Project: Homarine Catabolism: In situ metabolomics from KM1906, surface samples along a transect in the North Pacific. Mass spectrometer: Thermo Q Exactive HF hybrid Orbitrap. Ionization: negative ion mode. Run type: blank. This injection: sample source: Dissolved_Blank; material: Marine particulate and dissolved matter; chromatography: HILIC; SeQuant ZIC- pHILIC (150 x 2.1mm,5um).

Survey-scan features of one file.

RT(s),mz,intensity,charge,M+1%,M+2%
746,549.097,7.2e4,-,-,-
747,481.095,2.2e5,-,-,-
747,355.154,1.5e5,-,-,-
747,61.036,9.6e4,-,-,-
747,102.026,8.7e4,-,-,-
747,183.102,7.7e4,-,-,-
748,459.114,1.8e5,-,-,-
748,473.083,1.5e5,-,-,-
748,212.132,1.5e5,-,-,-
748,374.128,1.3e5,-,-,-
748,707.306,1.2e5,-,-,-
748,165.040,6.5e4,-,-,-
748,145.051,2.2e5,-,-,-
748,148.051,1.9e5,-,-,-
748,397.113,1.6e5,-,-,-
748,107.043,1.3e5,-,-,-
748,120.037,1.2e5,-,-,-
748,110.035,1.0e5,-,-,-
748,175.062,8.1e4,-,-,-
748,729.288,7.4e4,-,-,-
749,61.115,2.9e5,-,-,-
749,211.279,1.9e5,-,-,-
749,212.875,1.8e5,-,-,-
749,130.040,1.1e5,-,-,-
749,431.089,5.9e4,-,-,-
750,117.018,2.2e5,-,-,-
750,491.093,7.1e4,-,-,-
751,351.143,6.8e4,-,-,-
751,571.078,6.5e4,-,-,-
752,525.172,9.7e4,-,-,-
753,298.962,9.3e4,-,-,-
753,283.629,7.4e4,-,-,-
754,138.019,2.0e5,-,-,-
754,182.009,1.7e5,-,-,-
754,94.029,1.6e5,-,-,-
754,232.990,1.2e5,-,-,-
754,177.078,8.5e4,-,-,-
754,547.154,6.4e4,-,-,-
754,74.992,5.6e4,-,-,-
755,87.008,6.2e4,-,-,-
756,173.011,1.0e5,-,-,-
756,169.123,4.3e4,-,-,-
757,192.998,2.5e5,-,-,-
758,170.009,1.4e5,-,-,-
758,136.936,4.9e4,-,-,-
760,88.003,5.4e4,-,-,-
761,80.011,1.6e5,-,-,-
761,61.027,5.1e4,-,-,-
761,320.896,7.5e4,-,-,-
761,206.163,7.1e4,-,-,-
761,414.876,6.1e4,-,-,-
762,215.082,6.6e4,-,-,-
763,178.962,7.0e4,-,-,-
764,133.051,1.7e5,-,-,-
765,200.944,6.1e4,-,-,-
766,244.906,6.7e4,-,-,-
766,124.033,5.9e4,-,-,-
766,156.951,5.2e4,-,-,-
767,332.884,6.5e4,-,-,-
769,129.091,2.3e5,-,-,-
769,212.017,1.8e5,-,-,-
769,93.019,9.3e4,-,-,-
769,283.629,7.4e4,-,-,-
769,354.866,6.4e4,-,-,-
770,68.013,3.2e5,-,-,-
770,82.040,2.6e5,-,-,-
770,65.013,2.3e5,-,-,-
770,121.051,2.3e5,-,-,-
770,122.035,2.3e5,-,-,-
770,82.029,2.3e5,-,-,-
770,134.035,1.9e5,-,-,-
770,157.051,1.8e5,-,-,-
770,86.024,1.7e5,-,-,-
770,111.055,1.7e5,-,-,-
770,175.062,1.7e5,-,-,-
770,186.078,1.7e5,-,-,-
770,124.051,1.6e5,-,-,-
770,189.078,1.4e5,-,-,-
770,110.035,1.3e5,-,-,-
770,97.040,1.1e5,-,-,-
770,99.019,1.1e5,-,-,-
770,125.035,9.3e4,-,-,-
770,111.019,9.0e4,-,-,-
770,137.035,8.7e4,-,-,-
770,458.839,7.2e4,-,-,-
771,81.045,1.8e5,-,-,-
771,162.066,9.4e4,-,-,-
771,135.035,8.7e4,-,-,-
771,114.019,7.8e4,-,-,-
772,256.915,1.1e5,-,-,-
772,112.998,1.0e5,-,-,-
772,436.858,7.4e4,-,-,-
773,122.966,2.6e5,-,-,-
773,103.003,2.2e5,-,-,-
773,166.957,2.0e5,-,-,-
773,212.132,1.8e5,-,-,-
773,196.936,7.3e4,-,-,-
775,165.040,7.5e4,-,-,-
776,92.049,2.5e5,-,-,-
776,117.018,6.6e4,-,-,-
776,262.908,1.3e5,-,-,-
776,212.240,1.3e5,-,-,-
776,322.886,1.0e5,-,-,-
777,115.003,6.7e4,-,-,-
777,215.083,6.2e4,-,-,-
777,63.961,5.4e4,-,-,-
778,157.011,1.1e5,-,-,-
779,294.904,1.6e5,-,-,-
779,227.080,1.2e5,-,-,-
779,61.027,7.2e4,-,-,-
779,96.008,5.8e4,-,-,-
780,96.969,8.5e4,-,-,-
780,146.097,8.2e4,-,-,-
781,165.019,2.6e5,-,-,-
781,74.024,9.2e4,-,-,-
782,103.998,9.1e4,-,-,-
783,212.235,2.8e5,-,-,-
784,152.034,1.0e5,-,-,-
784,204.913,9.9e4,-,-,-
784,180.958,8.0e4,-,-,-
786,156.954,2.2e5,-,-,-
786,212.240,1.5e5,-,-,-
786,138.066,1.1e5,-,-,-
787,148.051,2.8e5,-,-,-
787,136.051,2.8e5,-,-,-
787,130.040,2.8e5,-,-,-
787,120.056,2.3e5,-,-,-
787,105.045,2.2e5,-,-,-
787,171.067,2.2e5,-,-,-
787,118.040,2.2e5,-,-,-
787,157.051,2.0e5,-,-,-
787,131.035,2.0e5,-,-,-
787,150.066,1.7e5,-,-,-
787,186.078,1.7e5,-,-,-
787,121.051,1.7e5,-,-,-
787,133.051,1.7e5,-,-,-
787,175.062,1.6e5,-,-,-
787,123.055,1.6e5,-,-,-
787,95.024,1.6e5,-,-,-
787,124.051,1.4e5,-,-,-
787,162.067,1.3e5,-,-,-
787,111.055,1.2e5,-,-,-
787,189.078,1.2e5,-,-,-
787,187.062,9.8e4,-,-,-
787,177.077,9.0e4,-,-,-
787,88.003,7.5e4,-,-,-
787,119.024,6.7e4,-,-,-
787,63.961,6.1e4,-,-,-
788,92.024,2.7e5,-,-,-
788,122.035,1.6e5,-,-,-
788,107.024,1.4e5,-,-,-
788,97.040,9.6e4,-,-,-
788,121.040,8.5e4,-,-,-
788,173.046,8.0e4,-,-,-
788,216.089,4.5e4,-,-,-
789,215.082,8.4e4,-,-,-
789,283.629,8.0e4,-,-,-
789,87.008,6.6e4,-,-,-
789,144.056,1.1e5,-,-,-
789,181.014,1.0e5,-,-,-
789,61.036,7.8e4,-,-,-
789,172.062,7.4e4,-,-,-
789,124.034,3.9e4,-,-,-
790,66.009,1.1e5,-,-,-
790,111.019,9.6e4,-,-,-
790,227.076,7.9e4,-,-,-
790,354.866,7.4e4,-,-,-
790,206.163,7.1e4,-,-,-
790,244.905,5.9e4,-,-,-
791,108.019,7.1e4,-,-,-
791,96.056,5.7e4,-,-,-
792,61.002,1.8e5,-,-,-
793,134.035,2.0e5,-,-,-
793,67.029,7.3e4,-,-,-
793,99.019,7.2e4,-,-,-
793,254.907,6.2e4,-,-,-
793,123.964,5.3e4,-,-,-
794,82.029,2.2e5,-,-,-
794,420.855,7.3e4,-,-,-
794,65.997,6.8e4,-,-,-
794,332.884,6.2e4,-,-,-
795,152.985,9.8e4,-,-,-
795,200.944,7.2e4,-,-,-
796,199.170,1.1e5,-,-,-
796,78.966,8.1e4,-,-,-
796,206.163,7.3e4,-,-,-
796,293.891,5.3e4,-,-,-
797,150.937,6.5e4,-,-,-
797,61.037,6.2e4,-,-,-
798,61.115,2.5e5,-,-,-
799,211.278,1.7e5,-,-,-
799,212.876,1.7e5,-,-,-
799,143.070,8.3e4,-,-,-
800,117.018,5.5e4,-,-,-
802,196.936,6.5e4,-,-,-
803,124.033,4.3e4,-,-,-
804,68.013,3.1e5,-,-,-
804,92.024,2.7e5,-,-,-
804,120.056,2.7e5,-,-,-
804,134.035,2.5e5,-,-,-
